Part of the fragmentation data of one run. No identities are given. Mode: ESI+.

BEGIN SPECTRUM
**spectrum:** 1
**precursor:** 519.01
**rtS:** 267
m/z;norm. int. %
386.47;41
395.49;100
407.00;41
424.87;42
434.32;45
442.49;64
454.83;44
498.50;51
507.50;43
516.50;39
END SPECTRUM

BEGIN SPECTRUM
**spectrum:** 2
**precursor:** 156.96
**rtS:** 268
m/z;norm. int. %
97.96;38
106.96;42
115.97;57
120.94;39
124.97;47
125.97;37
133.98;100
134.48;40
134.94;56
142.98;38
END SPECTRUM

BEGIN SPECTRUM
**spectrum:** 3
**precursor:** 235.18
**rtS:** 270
m/z;norm. int. %
107.06;78
134.94;80
179.92;64
180.92;74
182.94;67
186.94;63
191.95;62
198.93;86
200.95;100
216.94;76
END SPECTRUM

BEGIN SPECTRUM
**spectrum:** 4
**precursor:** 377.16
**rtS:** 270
m/z;norm. int. %
239.12;28
266.20;36
278.43;28
280.88;30
294.90;100
300.36;28
305.91;29
312.91;56
313.92;43
358.89;29
END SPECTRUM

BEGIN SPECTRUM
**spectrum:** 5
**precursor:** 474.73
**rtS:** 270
m/z;norm. int. %
196.09;50
302.90;42
347.15;41
396.85;43
409.87;42
418.19;100
418.95;44
419.69;42
424.85;46
474.74;92
END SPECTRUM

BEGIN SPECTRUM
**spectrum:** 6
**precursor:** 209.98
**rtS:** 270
m/z;norm. int. %
97.96;100
106.96;72
120.96;45
124.98;68
133.98;55
134.48;77
140.96;44
170.96;49
174.98;47
176.98;43
END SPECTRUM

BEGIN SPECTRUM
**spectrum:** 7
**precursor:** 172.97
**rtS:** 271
m/z;norm. int. %
97.99;43
106.96;39
116.93;35
124.97;35
133.98;67
138.95;70
142.98;32
143.99;33
151.48;33
156.96;100
END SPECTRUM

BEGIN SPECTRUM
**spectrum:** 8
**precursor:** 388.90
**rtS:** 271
m/z;norm. int. %
134.94;99
214.92;100
273.90;67
287.44;76
290.90;77
293.35;71
312.39;65
322.38;65
331.92;67
389.24;75
END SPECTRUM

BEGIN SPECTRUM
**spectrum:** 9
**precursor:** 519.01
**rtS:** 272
m/z;norm. int. %
382.82;58
391.41;59
395.48;59
398.65;63
411.82;63
419.80;58
438.89;57
467.83;58
489.50;91
508.01;100
END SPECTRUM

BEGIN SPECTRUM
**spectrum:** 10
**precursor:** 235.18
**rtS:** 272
m/z;norm. int. %
112.92;59
152.96;61
164.97;59
178.92;57
179.91;56
189.07;62
191.94;58
194.91;93
201.45;63
218.94;100
END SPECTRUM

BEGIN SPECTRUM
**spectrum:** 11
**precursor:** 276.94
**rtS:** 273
m/z;norm. int. %
134.94;100
171.21;43
185.91;41
191.94;45
200.93;46
208.40;39
213.03;46
213.93;42
223.44;45
230.94;45
END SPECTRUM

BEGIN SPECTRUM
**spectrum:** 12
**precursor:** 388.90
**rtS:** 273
m/z;norm. int. %
101.96;64
252.91;61
260.90;66
274.90;76
290.90;96
316.86;100
319.87;66
329.90;61
341.24;60
368.89;85
END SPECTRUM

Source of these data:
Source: Homo sapiens
Acquired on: maXis
Preparation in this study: Mucus samples analysed by UPLC-MS/MS on a maXis QTOF instrument.
Sample: material: sinus mucus
Project: CF sinusitis samples
